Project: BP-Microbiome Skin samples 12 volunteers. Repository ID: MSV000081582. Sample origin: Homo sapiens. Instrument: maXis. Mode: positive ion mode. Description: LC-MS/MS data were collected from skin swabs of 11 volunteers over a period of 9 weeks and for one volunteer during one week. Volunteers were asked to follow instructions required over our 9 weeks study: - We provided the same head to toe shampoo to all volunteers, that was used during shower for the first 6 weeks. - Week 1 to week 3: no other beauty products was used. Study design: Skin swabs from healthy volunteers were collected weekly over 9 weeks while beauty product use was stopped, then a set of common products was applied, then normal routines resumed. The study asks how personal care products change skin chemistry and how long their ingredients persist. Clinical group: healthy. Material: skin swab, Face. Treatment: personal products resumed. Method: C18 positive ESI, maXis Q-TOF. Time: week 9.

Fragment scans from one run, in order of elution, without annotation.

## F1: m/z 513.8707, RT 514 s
76.0726 14
81.0327 11
93.0961 14
99.0823 17
101.1003 12
115.1111 43
117.0911 25
159.1459 11
173.1545 100
174.1643 15
175.1343 33
185.9458 12
214.1484 15
215.1275 11
231.2033 16
232.2059 15
233.1782 21
237.2540 17
247.2223 12
249.2062 28
255.1617 14
281.2442 11
290.1786 14
291.2191 14
309.2319 12
378.8261 12
425.3246 11
447.3013 11

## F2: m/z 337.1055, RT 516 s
99.0420 91
100.1371 8
162.9119 88
165.0170 69
184.8846 100
225.1609 97
229.1247 93
259.2070 84
266.2051 45
268.9105 22
270.9714 69
278.1355 80
319.2935 61
321.3272 55
322.3150 47
337.1096 74

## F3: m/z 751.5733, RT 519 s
107.9650 57
115.1107 100
116.1174 54
117.0933 59
121.1032 57
185.1333 63
231.1920 50
232.1920 49
233.1729 45
235.9053 48
251.2075 53
269.7262 49
272.1933 46
283.2644 45
289.2309 55
310.3404 58
353.1665 47
356.7845 64
365.7848 59
470.2837 48
483.3612 43
509.1648 56
511.0819 43
531.8904 44
543.3721 52
546.7555 50
750.0068 59
751.5701 52

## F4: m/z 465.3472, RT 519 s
105.0326 19
106.0648 20
114.1338 20
120.9916 23
146.1078 15
149.0616 75
150.0700 21
155.1090 16
184.8873 15
190.8433 18
190.8982 18
194.0893 16
203.0216 16
211.1022 16
213.1840 17
219.2081 15
259.1941 17
267.2298 33
281.2486 100
281.2868 24
282.2493 27
297.2509 18
315.2943 18
336.8362 17
389.7289 16
422.3571 17
447.4018 22
463.3577 20

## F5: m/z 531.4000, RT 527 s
77.0571 43
97.0638 40
115.0766 45
115.1101 100
117.0920 65
173.1565 52
175.1303 51
177.0920 48
186.8903 50
200.9733 43
228.9261 43
233.1746 43
243.1817 55
258.1328 48
283.1508 61
313.2751 42
317.2742 41
340.8506 45
344.7705 55
371.2343 45
421.2426 42
463.3375 48
471.2587 41
513.2236 42
515.4417 42
526.9873 51
528.3755 50
529.3673 52

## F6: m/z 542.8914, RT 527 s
76.0760 17
81.0342 18
101.0933 30
115.1124 50
116.1140 17
117.0905 54
118.0935 28
133.0876 16
173.1513 100
174.1550 24
175.1314 45
185.1361 32
191.1621 25
203.1593 16
214.1559 28
231.1934 32
232.1982 22
233.1806 16
273.2136 15
287.1825 16
291.2137 22
298.7325 16
308.8983 18
325.2733 15
327.7650 19
387.8163 16
405.3304 17
497.7731 15

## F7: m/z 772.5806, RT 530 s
87.0464 33
100.0814 34
115.0808 33
115.1130 100
117.0903 29
132.9889 30
133.0898 37
143.1101 33
147.0464 32
173.1526 62
231.1886 34
241.1985 33
269.2495 30
269.7176 37
270.2257 34
272.1930 34
286.1927 35
324.7213 37
330.2469 36
330.7384 28
349.2557 33
457.3163 36
512.3005 30
540.4243 28
549.3569 31
592.6717 30
712.4827 29
770.5280 36

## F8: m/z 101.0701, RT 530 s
101.0710 100

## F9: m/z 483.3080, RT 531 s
151.0680 19
164.9839 31
173.8714 37
180.1366 28
181.8777 35
187.1132 32
190.8956 33
219.2082 31
243.8455 24
251.1446 28
253.0384 20
284.8191 24
359.7987 23
399.1530 26
424.7137 42
431.8473 33
434.7356 39
435.7516 30
436.3785 23
441.3676 26
443.3201 31
447.7090 24
451.3928 22
480.3952 20
481.3413 24
481.3760 20
481.4109 30
483.3062 100

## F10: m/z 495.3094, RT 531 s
133.0853 23
159.1207 15
173.1277 23
175.9088 23
190.8983 23
192.9721 17
199.1513 19
223.1490 23
245.0390 19
245.8394 18
249.1795 20
250.1438 16
263.1683 15
272.6955 21
294.9352 25
305.2035 18
319.2070 18
327.8958 19
343.3177 21
351.8268 15
369.0925 28
384.7610 25
392.2960 16
435.2455 19
446.7126 23
449.1023 17
452.7368 17
495.3085 100

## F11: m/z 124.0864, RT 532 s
123.0955 19
123.8576 9
124.0369 24
124.0871 100

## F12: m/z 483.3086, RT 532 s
144.0820 7
177.0469 8
183.2125 10
184.8873 10
186.9853 10
228.9291 14
232.1315 16
238.9071 12
239.1253 10
244.8455 11
256.9746 16
263.8556 8
289.0010 12
292.2646 8
297.2783 14
316.8918 8
329.2975 8
371.7629 10
426.7439 12
436.8643 13
440.1446 8
440.7871 12
441.7684 11
451.7390 9
465.1719 14
468.4576 9
481.2755 11
483.3102 100

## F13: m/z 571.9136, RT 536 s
81.0311 21
101.0963 21
108.0849 13
115.1125 75
116.1218 13
117.0914 66
118.0967 12
173.1534 100
174.1558 13
175.1307 24
185.1337 18
214.1541 37
215.1635 13
231.1952 34
232.1980 42
233.1756 34
241.2026 14
243.1745 34
272.2053 19
289.2349 18
314.2682 13
349.2923 13
385.8108 13
405.3169 19
429.2749 14
439.3820 13
485.2790 12
552.4953 29

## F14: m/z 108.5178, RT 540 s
105.5804 5
108.5183 100

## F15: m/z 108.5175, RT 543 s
101.9776 100

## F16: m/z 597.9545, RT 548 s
81.0305 12
115.0758 13
115.1116 86
117.0946 21
135.1087 10
173.1554 100
175.1318 24
214.1539 37
219.1493 11
231.1932 14
232.1989 14
233.1773 16
243.1800 10
249.2036 14
251.1868 11
269.7369 9
289.2383 23
291.2185 14
301.2228 14
306.7335 10
307.2430 13
350.2612 10
369.2736 9
371.2357 9
389.2780 9
406.3099 9
483.3673 10
580.4051 9

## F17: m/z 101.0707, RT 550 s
100.0854 35
100.1093 18
101.0703 100

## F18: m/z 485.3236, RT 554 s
123.1176 22
140.0635 18
148.9352 25
153.1667 32
155.9792 24
172.1169 26
176.1382 20
184.8857 20
190.9065 28
191.1840 25
232.1285 24
242.8470 24
248.8720 17
256.9938 18
270.8831 26
282.8197 19
285.8163 25
334.8072 19
361.0289 20
369.3636 26
369.8031 20
419.7873 22
433.5177 20
435.7308 30
439.0609 21
439.7944 19
441.3106 22
485.3211 100

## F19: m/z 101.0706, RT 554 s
101.0727 100

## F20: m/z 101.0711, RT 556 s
98.0023 36
98.5087 31
101.0707 100

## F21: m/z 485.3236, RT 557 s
97.0620 14
153.0981 18
205.0409 17
205.1064 11
221.0697 10
233.1568 12
244.8434 9
253.1242 10
284.8129 14
287.8909 8
289.8065 9
331.0573 8
368.7800 11
369.3491 28
369.7885 12
370.3469 14
374.2285 15
420.9374 5
424.3827 11
440.4041 11
459.2621 14
467.7876 14
469.3367 12
473.2121 5
482.4067 12
483.3765 11
483.4289 15
485.3256 100

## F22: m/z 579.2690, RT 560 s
115.1107 9
123.0801 11
140.0635 9
142.9395 20
163.0668 11
164.9195 100
173.1512 9
175.1333 10
184.8927 12
193.1986 8
210.9278 22
210.9521 8
218.9286 8
267.0621 10
280.3146 12
284.8057 10
298.7609 9
306.8414 12
311.2961 9
414.2623 8
443.2489 10
494.8369 10
529.2943 11
559.4533 9
576.5466 12
577.4866 16
577.5780 9
579.2728 13

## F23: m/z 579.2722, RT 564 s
86.0847 15
91.0570 13
142.9367 19
151.1316 12
164.9201 100
173.1488 13
175.1320 11
182.9330 29
190.9039 15
210.9292 29
230.9520 12
252.2708 16
255.2252 11
258.1490 13
280.2749 13
282.1785 14
283.2634 21
309.1652 12
325.3274 12
369.3640 14
397.2334 12
475.2983 12
511.2808 14
525.4509 16
560.5170 13
563.5237 14
576.5375 11
577.4566 15

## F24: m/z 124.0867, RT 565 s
104.9785 13
124.0864 100

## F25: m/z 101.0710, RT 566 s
101.0705 100

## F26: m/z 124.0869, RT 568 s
123.0911 23
123.8465 15
123.9660 31
124.0370 20
124.0879 100

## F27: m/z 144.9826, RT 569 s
85.0788 31
103.9562 30
121.9661 100
121.9859 41
122.0985 18
131.9628 46
144.9799 88

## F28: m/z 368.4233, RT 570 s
121.1011 10
158.9654 9
181.2296 4
184.8858 15
185.8863 7
187.1514 9
215.1801 6
216.9216 11
250.1535 7
252.8742 19
254.8506 9
298.8746 5
309.0394 10
324.8077 11
343.1265 5
350.3595 6
366.1489 10
366.7440 6
368.4246 100

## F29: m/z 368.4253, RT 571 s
101.0603 13
102.8770 1
132.9295 7
158.9629 9
175.1478 14
181.0824 9
185.8889 8
191.0028 8
199.0981 12
228.8842 15
232.1499 9
235.1124 7
252.8785 18
268.7543 11
273.8458 1
298.8814 17
310.8382 12
322.1083 1
363.6705 15
366.1388 11
366.4128 15
368.4259 100

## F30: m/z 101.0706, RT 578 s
100.0732 51
101.0701 100
101.0980 47

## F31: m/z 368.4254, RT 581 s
90.9790 7
142.9388 5
184.8874 7
195.0679 6
199.8951 5
200.9730 6
226.9509 6
232.8950 6
239.1680 7
252.8862 3
253.8798 6
253.9717 4
270.8827 4
305.9745 2
307.1126 5
319.1922 1
320.8814 6
322.1575 4
324.3256 4
342.7980 4
350.2693 6
352.3111 3
366.0657 5
366.2369 3
366.4119 6
368.4261 100

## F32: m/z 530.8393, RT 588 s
90.9773 21
142.9468 57
158.9614 31
171.1367 38
183.1400 26
192.0647 23
192.9059 34
201.8678 29
216.9186 22
226.9501 100
227.9588 31
228.9173 23
229.1971 17
294.9388 24
296.8126 23
313.8807 33
325.8044 31
334.8038 27
342.1880 32
347.7929 23
347.8189 24
351.9053 31
362.9253 36
363.9283 36
406.1819 42
414.7806 21
487.2780 37
529.3038 23

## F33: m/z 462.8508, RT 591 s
90.9756 41
158.9651 78
183.2098 45
200.9451 7
208.9100 26
226.9498 100
228.8750 20
228.9622 19
257.8581 22
259.9148 44
322.9113 19
324.9112 30
349.1991 25
352.7968 17
368.2221 21
393.8487 13
396.9240 17
397.9385 23
402.8271 43
406.2456 18
416.8517 23
447.4018 23
448.3989 26
461.2956 24

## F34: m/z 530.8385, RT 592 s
107.9629 26
117.0876 27
120.9894 21
130.1637 21
132.9912 24
158.9631 51
180.8816 20
184.8888 36
190.9037 18
200.9554 27
205.1059 26
226.9509 100
227.9555 25
266.8476 18
280.8905 21
292.9616 21
298.8088 17
311.2830 21
328.7781 18
336.9383 20
363.9294 28
417.7936 19
441.6512 27
461.6883 19
468.7027 18
482.2877 19
486.7904 18
520.8714 27

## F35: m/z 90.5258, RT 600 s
79.0178 22
85.1079 4
87.0030 21
88.0227 100
89.0004 4

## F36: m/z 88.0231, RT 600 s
77.9987 44
86.0052 42
88.0236 100
